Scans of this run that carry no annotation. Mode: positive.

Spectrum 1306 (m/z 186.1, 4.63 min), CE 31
167.1 999
110.1 770
169.1 599
168.2 319
157.0 261
139.2 174
153.1 124
123.2 117
149.2 106
126.1 100
154.0 90
140.1 88
151.1 72
158.1 70
141.1 69
111.2 68
125.1 66
170.0 54
155.1 52
113.1 51
143.1 50
112.2 45

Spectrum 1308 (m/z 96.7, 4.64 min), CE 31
55.1 999
69.2 788
79.1 567
80.0 27
67.1 16

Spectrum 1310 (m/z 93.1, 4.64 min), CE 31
75.1 999
61.2 476
93.2 203
57.3 114
77.1 102

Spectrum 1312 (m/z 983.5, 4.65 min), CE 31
965.1 999
955.8 442
966.4 383
916.4 270
739.6 238
867.6 236
963.4 194
669.4 190
700.3 162
751.2 161
948.9 156
979.7 156
947.5 148
575.3 129
745.2 129
900.2 129
866.8 128
938.7 128
939.7 128
880.4 127
967.6 126
921.6 125

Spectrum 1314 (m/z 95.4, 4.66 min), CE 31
67.2 999
68.1 376
95.1 159
75.1 71

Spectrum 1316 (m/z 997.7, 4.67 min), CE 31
978.5 999
979.5 859
968.4 711
953.2 421
867.3 412
980.6 366
894.5 363
883.6 278
930.7 240
799.7 239
974.7 210
969.5 205
885.4 202
645.3 201
729.3 200
681.2 199
977.3 193
768.5 188
962.6 181
970.4 173
780.6 172
981.6 164

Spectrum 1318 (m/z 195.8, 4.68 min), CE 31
164.0 999
163.2 277
177.1 150
151.1 130
178.1 93
149.2 45
167.1 41
150.4 33
137.2 29
154.2 28
135.2 24
179.1 20
89.1 20
139.1 19
133.1 19
153.1 17
181.9 17
168.1 16
152.1 14
136.1 12
159.2 12
107.1 10

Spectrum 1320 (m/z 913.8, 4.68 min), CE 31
895.6 999
896.4 757
815.5 654
894.4 548
885.2 503
897.2 424
803.2 421
851.5 414
775.6 383
897.9 338
860.4 333
865.8 316
719.3 308
798.7 296
791.7 285
895.0 273
800.0 269
869.7 261
813.8 258
901.1 236
657.5 208
852.6 193

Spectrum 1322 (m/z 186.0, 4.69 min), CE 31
167.1 999
110.1 709
169.1 437
168.2 414
153.0 188
154.0 155
157.2 151
149.2 130
139.1 129
170.1 104
158.1 81
123.2 80
151.2 76
126.1 76
143.1 69
140.1 68
111.1 64
125.1 63
138.3 54
142.1 44
155.1 35
141.0 34

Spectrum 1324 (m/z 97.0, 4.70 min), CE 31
55.1 999
69.1 853
79.1 449
67.1 103
97.1 96
69.8 48

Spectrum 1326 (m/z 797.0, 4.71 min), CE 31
778.5 999
780.2 291
781.5 242
568.4 140
701.4 139
714.7 128
460.8 125
763.6 124
759.7 124
744.0 115
709.3 105
768.5 104
659.7 103
719.0 102
766.4 100
667.6 99
777.4 99
754.1 96
574.8 96
408.3 93
711.6 93
779.3 93

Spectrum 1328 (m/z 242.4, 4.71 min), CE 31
130.2 999
225.1 316
175.2 266
71.1 241
147.1 236
223.2 139
242.3 97
131.3 90
148.2 83
176.2 72
133.2 64
177.2 62
149.2 46
224.1 37
210.1 36
213.1 36
196.1 32
197.1 30
199.1 27
135.2 26
210.9 25
209.2 23

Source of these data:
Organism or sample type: Rattus norvegicus
MS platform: Thermo Q Exactive Orbitrap
Run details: method: positive mode, reversed phase C18-PFP; material: brain tissue; chromatography: Reversed phase; ACE Excel 2 C18-PFP (100 x 2.1mm, 2um)
Data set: Cocaine administration and withdrawal
Repository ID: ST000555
